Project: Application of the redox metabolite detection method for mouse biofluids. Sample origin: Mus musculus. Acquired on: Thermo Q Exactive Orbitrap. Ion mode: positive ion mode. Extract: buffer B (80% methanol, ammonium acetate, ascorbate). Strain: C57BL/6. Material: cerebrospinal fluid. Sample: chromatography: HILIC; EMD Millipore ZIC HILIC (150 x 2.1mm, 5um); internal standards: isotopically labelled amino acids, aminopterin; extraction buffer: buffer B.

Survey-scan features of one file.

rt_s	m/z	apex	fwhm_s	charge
1129	167.081	2.3e4	192	-
1129	760.218	1.9e4	74	-
1129	153.066	1.6e4	24	-
1130	139.018	6.7e4	8	-
1130	126.055	3.3e4	15	-
1130	169.086	3.0e4	68	-
1130	400.882	2.8e4	116	-
1130	239.128	2.5e4	48	-
1130	277.179	1.9e4	11	-
1130	440.837	1.8e4	18	-
1130	195.088	1.7e4	26	-
1130	211.096	1.6e4	17	-
1130	476.198	1.6e4	14	-
1132	440.874	2.2e4	36	-
1132	88.112	1.9e4	35	-
1132	154.050	1.8e4	15	-
1132	121.086	1.6e4	20	-
1132	100.039	1.4e4	9	-
1133	146.165	3.0e4	9	-
1133	317.149	2.2e4	18	-
1133	448.290	1.9e4	30	-
1133	154.123	1.7e4	20	-
1133	256.933	1.5e4	56	-
1135	202.068	3.0e4	45	-
1135	163.112	2.4e4	62	-
1135	168.138	2.1e4	23	-
1135	182.024	2.0e4	57	-
1135	488.357	2.0e4	32	-
1135	338.894	1.9e4	14	-
1135	125.037	1.9e4	45	-
1135	200.128	1.8e4	18	-
1135	308.279	1.7e4	26	-
1135	112.039	1.5e4	15	-
1135	187.180	1.5e4	17	-
1135	339.131	1.5e4	12	-
1135	141.102	1.4e4	15	-
1136	215.973	2.4e4	21	-
1136	187.144	1.7e4	17	-
1136	117.139	1.7e4	27	-
1136	392.287	1.6e4	30	-
1136	201.160	1.5e4	15	-
1138	219.982	7.3e4	136	-
1138	120.089	2.0e4	60	-
1138	182.009	1.9e4	32	-
1138	144.102	1.7e4	48	-
1138	178.956	1.6e4	15	-
1139	422.864	4.9e4	65	-
1139	195.983	2.8e4	50	-
1139	334.872	2.4e4	155	-
1139	297.925	2.2e4	94	-
1139	79.021	2.2e4	181	-
1139	200.201	1.6e4	9	-
1139	203.143	1.5e4	17	-
1141	214.939	2.3e4	12	-
1141	327.077	1.6e4	9	-
1141	305.268	1.5e4	8	-
1141	284.221	1.5e4	12	-
1142	298.922	2.7e4	20	-
1142	198.962	1.9e4	14	-
1142	135.076	1.8e4	30	-
1142	260.911	1.8e4	56	-
1142	200.950	1.8e4	35	-
1142	153.102	1.7e4	9	-
1142	152.071	1.7e4	15	-
1142	254.174	1.5e4	14	-
1144	250.891	3.5e4	33	-
1144	300.896	3.3e4	39	-
1144	125.060	2.3e4	51	-
1144	140.959	1.5e4	11	-
1144	288.195	1.5e4	14	-
1144	165.091	1.5e4	14	-
1145	400.856	3.8e4	62	-
1145	322.879	3.8e4	18	-
1145	366.868	2.9e4	15	-
1145	340.915	2.4e4	63	-
1145	572.791	2.3e4	14	-
1145	145.019	2.3e4	78	-
1145	136.076	1.9e4	26	-
1145	84.044	1.9e4	9	-
1145	188.941	1.7e4	23	-
1145	558.249	1.4e4	26	-
1147	121.101	1.9e4	77	-
1147	129.091	1.9e4	33	-
1147	466.827	1.6e4	15	-
1147	143.070	1.5e4	9	-
1148	226.936	7.2e4	32	-
1148	242.914	6.1e4	36	-
1148	290.883	3.5e4	24	-
1148	388.850	2.5e4	18	-
1148	202.933	2.1e4	35	-
1148	184.920	2.0e4	15	-
1148	384.879	1.8e4	11	-
1148	164.930	1.4e4	12	-
1150	292.908	5.3e4	21	-
1150	586.785	4.8e4	21	-
1150	284.920	4.2e4	27	-
1150	306.902	4.0e4	14	-
1150	480.821	3.2e4	9	-
1150	356.855	2.2e4	14	-
1150	494.814	2.1e4	11	-
1150	450.851	2.0e4	11	-
1150	314.146	1.8e4	20	-
1150	280.911	1.7e4	24	-
1150	203.052	1.6e4	11	-
1150	280.923	1.6e4	8	-
1151	546.793	6.2e4	18	-
1151	454.842	5.4e4	12	-
1151	758.720	3.9e4	12	-
1151	240.930	3.6e4	17	-
1151	464.843	3.5e4	15	-
1151	346.894	2.8e4	12	-
1151	128.958	2.6e4	12	-
1151	396.847	2.4e4	17	-
1151	676.770	2.2e4	9	-
1151	798.712	1.9e4	11	-
1153	398.872	2.9e4	27	-
1153	124.112	2.8e4	45	-
1153	106.086	2.4e4	36	-
1153	348.878	2.2e4	14	-
1153	251.070	1.9e4	8	-
1153	622.784	1.7e4	8	-
1153	113.071	1.6e4	12	-
1154	250.050	8.0e4	21	-
1154	557.245	5.8e4	32	-
1154	418.871	5.1e4	62	-
1154	312.907	3.5e4	65	-
1154	317.191	2.4e4	12	-
1154	83.060	2.1e4	35	-
1154	137.096	2.0e4	33	-
1154	91.054	1.4e4	18	-
1156	139.050	3.9e4	27	-
1156	478.837	3.2e4	11	-
1156	692.748	3.0e4	27	-
1156	570.808	2.9e4	11	-
1156	316.904	1.7e4	9	-
1157	551.812	5.5e4	51	-
1157	378.876	4.9e4	121	-
1157	590.806	4.1e4	57	-
1157	549.802	3.8e4	23	-
1157	358.879	3.2e4	20	-
1157	679.769	2.9e4	12	-
1157	272.914	2.0e4	20	-
1157	121.101	1.5e4	8	-
1159	584.798	5.5e4	57	-
1159	484.843	5.2e4	62	-
1159	352.899	4.6e4	63	-
1159	444.850	4.3e4	41	-
1159	226.097	3.0e4	47	-
1159	827.730	3.0e4	24	-
1159	912.691	2.6e4	9	-
1159	519.822	2.4e4	11	-
1159	743.744	2.3e4	20	-
1162	637.777	4.0e4	18	-
1162	183.138	1.9e4	9	-
1162	294.227	1.9e4	14	-
1163	498.830	5.9e4	33	-
1163	908.745	4.5e4	39	-
1163	846.745	3.4e4	39	-
1163	382.878	3.4e4	51	-
1163	774.743	3.2e4	17	-
1163	180.159	2.5e4	142	-
1163	655.764	2.1e4	17	-
1163	796.724	2.0e4	9	-
1163	87.044	2.0e4	23	-
1165	126.091	2.5e4	216	-
1165	901.699	2.4e4	23	-
1165	626.289	2.2e4	21	-
1165	142.086	2.0e4	15	-
1165	759.219	2.0e4	20	-
1166	791.792	7.1e4	41	-
1166	136.112	1.7e4	12	-
1168	696.818	6.0e4	44	-
1168	836.745	2.4e4	15	-
1168	252.122	2.4e4	20	-
1168	710.761	2.1e4	12	-
1168	393.863	2.1e4	20	-
1169	866.723	4.3e4	48	-
1169	477.845	4.3e4	29	-
1169	273.167	4.1e4	32	-
1169	785.734	3.5e4	15	-
1169	794.753	2.6e4	18	-
1171	275.913	7.8e4	47	-
1171	740.785	7.1e4	38	-
1171	888.739	4.7e4	21	-
1171	497.854	2.8e4	38	-
1171	838.715	2.5e4	12	-
1171	876.275	2.0e4	17	-
1172	381.877	4.3e4	44	-
1172	448.850	3.0e4	48	-
1172	677.310	2.3e4	11	-
1172	856.265	2.0e4	9	-
1172	719.302	1.7e4	11	-
1172	99.055	1.6e4	14	-
1172	165.091	1.5e4	11	-
1174	870.701	7.0e4	42	-
1174	519.838	6.9e4	48	-
1174	932.702	6.5e4	45	-
1174	793.764	6.2e4	44	-
1174	128.946	5.3e4	15	-
1174	166.975	4.9e4	42	-
1174	868.728	3.2e4	20	-
1174	912.693	3.2e4	17	-
1174	899.726	2.6e4	29	-
1174	173.078	2.6e4	36	-
1174	816.247	2.5e4	17	-
1174	170.117	2.5e4	14	-
1174	930.727	2.3e4	26	-
1174	319.903	2.1e4	12	-
1174	509.849	1.9e4	20	-
1174	200.172	1.6e4	23	-
1175	780.801	6.3e4	42	-
1175	625.799	6.1e4	41	-
1175	716.828	6.0e4	45	-
1175	762.765	5.7e4	47	-
1175	612.836	5.4e4	42	-
1175	488.837	4.7e4	39	-
1175	643.837	4.3e4	36	-
1175	884.791	3.2e4	36	-
1175	647.780	2.9e4	45	-
1175	256.058	2.8e4	38	-
1175	214.180	2.2e4	15	-
1177	213.146	4.9e4	38	-
1177	236.921	4.5e4	50	-
1177	910.721	4.3e4	44	-
1177	215.125	4.1e4	50	-
1177	128.992	3.9e4	35	-
1177	189.148	2.9e4	15	-
1177	227.200	1.8e4	26	-
1177	112.039	1.8e4	12	-
1178	380.899	6.5e4	38	-
1178	526.883	6.5e4	48	-
1178	548.865	6.4e4	38	-
1178	212.936	5.6e4	24	-
1178	769.809	4.5e4	32	-
1178	217.104	4.4e4	50	-
1178	800.810	3.4e4	45	-
1178	803.284	2.9e4	23	-
1178	657.776	2.7e4	29	-
1178	159.065	1.9e4	9	-
1178	155.081	1.7e4	20	-
1180	157.083	8.0e4	41	-
1180	687.800	7.7e4	44	-
1180	921.709	3.4e4	29	-
1180	859.709	2.9e4	41	-
1180	413.859	2.8e4	33	-
1181	707.810	7.7e4	45	-
1181	815.746	7.6e4	38	-
1181	632.846	6.9e4	45	-
1181	866.756	6.2e4	36	-
1181	276.914	5.8e4	39	-
1181	837.726	5.6e4	41	-
1181	727.818	4.8e4	42	-
1181	773.756	4.3e4	23	-
1181	700.764	4.2e4	45	-
1181	601.846	3.8e4	35	-
1181	593.830	3.0e4	27	-
1181	234.905	2.6e4	26	-
1181	274.894	2.3e4	9	-
1183	656.801	8.0e4	47	-
1183	802.782	7.7e4	42	-
1183	678.769	7.5e4	47	-
1183	886.765	7.5e4	26	-
1183	751.773	7.1e4	42	-
1183	128.960	5.7e4	23	-
1183	784.742	4.8e4	44	-
1183	685.827	4.5e4	32	-
1183	753.744	4.5e4	38	-
1183	817.719	4.0e4	35	-
1183	128.914	3.4e4	47	-
1183	128.961	3.2e4	12	-
1183	464.856	2.9e4	53	-
1183	542.320	2.9e4	41	-
1183	857.736	2.4e4	11	-
1183	879.718	2.1e4	15	-
1183	476.198	1.6e4	18	-
1184	665.819	7.9e4	38	-
1184	795.737	5.1e4	36	-
1184	169.949	3.5e4	21	-
1184	466.855	2.7e4	27	-
1184	572.820	2.6e4	18	-
1184	674.836	2.5e4	20	-
1184	274.935	2.3e4	26	-
1184	635.319	2.1e4	14	-
1186	689.772	4.1e4	42	-
1186	806.727	3.8e4	14	-
1186	811.800	3.7e4	42	-
1186	834.284	2.5e4	15	-
1186	317.191	2.3e4	20	-
1187	550.837	7.7e4	36	-
1187	917.765	5.0e4	32	-
1187	822.740	4.1e4	48	-
1187	519.822	3.7e4	9	-
1187	140.107	2.4e4	11	-
1187	358.917	2.2e4	11	-
1187	252.025	2.1e4	17	-
1187	120.089	2.0e4	23	-
1187	142.005	2.0e4	14	-
1187	126.091	2.0e4	20	-
1187	403.885	1.9e4	20	-
1189	603.819	7.9e4	45	-
1189	928.757	7.0e4	45	-
1189	875.774	6.9e4	35	-
1189	709.782	6.7e4	41	-
1189	855.765	6.1e4	42	-
1189	954.682	5.2e4	47	-
1189	435.854	4.6e4	50	-
1189	853.791	3.3e4	23	-
1189	939.746	3.0e4	41	-
1189	139.075	3.0e4	172	-
1189	393.863	2.4e4	27	-
1189	189.148	1.9e4	8	-
1189	750.302	1.9e4	8	-
1190	835.756	6.1e4	42	-
1190	897.756	5.8e4	41	-
1190	824.765	5.6e4	38	-
1190	553.813	5.3e4	50	1
1190	877.745	4.6e4	42	-
1190	890.708	3.9e4	30	-
1190	919.736	3.4e4	35	-
1190	139.050	2.5e4	8	-
1190	785.734	2.4e4	14	-
1192	524.835	3.6e4	57	-
1192	950.736	3.3e4	47	-
1192	814.274	2.5e4	24	-
1192	180.159	2.1e4	11	-
1193	848.718	5.7e4	39	-
1193	604.794	4.3e4	51	-
1193	185.153	2.7e4	161	-
1193	796.725	2.6e4	12	-
1193	849.709	2.4e4	14	-
1193	899.727	2.3e4	9	-
1193	732.751	2.3e4	14	-
1193	526.830	2.2e4	12	-
1193	145.170	2.1e4	24	-
1193	948.762	1.8e4	11	-
1193	182.009	1.6e4	20	-
1195	487.840	6.7e4	51	-
1195	539.846	5.1e4	47	-
1195	774.742	3.3e4	17	-
1195	496.819	2.0e4	15	-
1195	794.752	1.5e4	11	-
1196	645.810	6.3e4	47	-
1196	98.984	3.7e4	51	-
1196	759.219	2.3e4	14	-
1198	690.761	5.5e4	15	-
1198	763.747	2.4e4	9	-
1198	602.784	2.3e4	11	-
1198	187.096	1.8e4	12	-
1198	100.039	1.6e4	11	-
1199	531.815	7.5e4	20	-
1201	656.777	2.3e4	53	-
1201	128.070	2.0e4	9	-
1201	550.814	1.7e4	8	-
1202	261.120	3.5e4	72	-
1202	98.096	2.3e4	39	-
1202	576.409	2.1e4	27	-
1202	84.044	1.6e4	14	-
1202	620.435	1.5e4	6	-
1204	139.050	3.7e4	8	-
1204	549.803	2.5e4	20	-
1204	633.782	2.1e4	11	-
1204	277.179	1.8e4	27	-
1204	156.102	1.6e4	6	-
1205	652.757	4.9e4	18	-
1205	206.943	4.4e4	77	-
1205	454.842	3.9e4	21	-
1205	398.872	3.0e4	27	-
1205	674.747	2.6e4	12	-
1205	168.138	2.1e4	56	-
1205	157.086	2.1e4	6	-
1205	570.807	1.9e4	15	-
1205	622.794	1.9e4	8	-
1205	500.818	1.9e4	12	-
1205	240.096	1.7e4	9	-
1207	358.880	3.4e4	15	-
1207	284.920	3.3e4	23	-
1207	440.837	3.1e4	18	-
1207	464.843	2.8e4	17	-
1207	418.855	2.7e4	17	-
1207	494.814	2.5e4	9	-
1207	714.765	2.4e4	12	-
1207	736.740	2.3e4	15	-
1207	480.820	2.2e4	27	-
1207	195.138	2.1e4	53	-
1207	272.914	2.1e4	12	-
1207	280.923	1.9e4	15	-
1207	758.721	1.9e4	8	-
1207	150.091	1.7e4	21	-
1207	116.071	1.6e4	12	-
1207	223.169	1.6e4	33	-
1208	502.812	5.6e4	18	-
1208	568.783	5.0e4	14	-
1208	306.902	2.9e4	15	-
1208	608.775	2.8e4	12	-
1208	346.894	2.7e4	18	-
1208	412.866	2.6e4	14	-
1208	251.054	2.3e4	39	-
1208	154.123	2.1e4	33	-
1208	154.050	2.1e4	12	-
1208	144.102	1.9e4	32	-
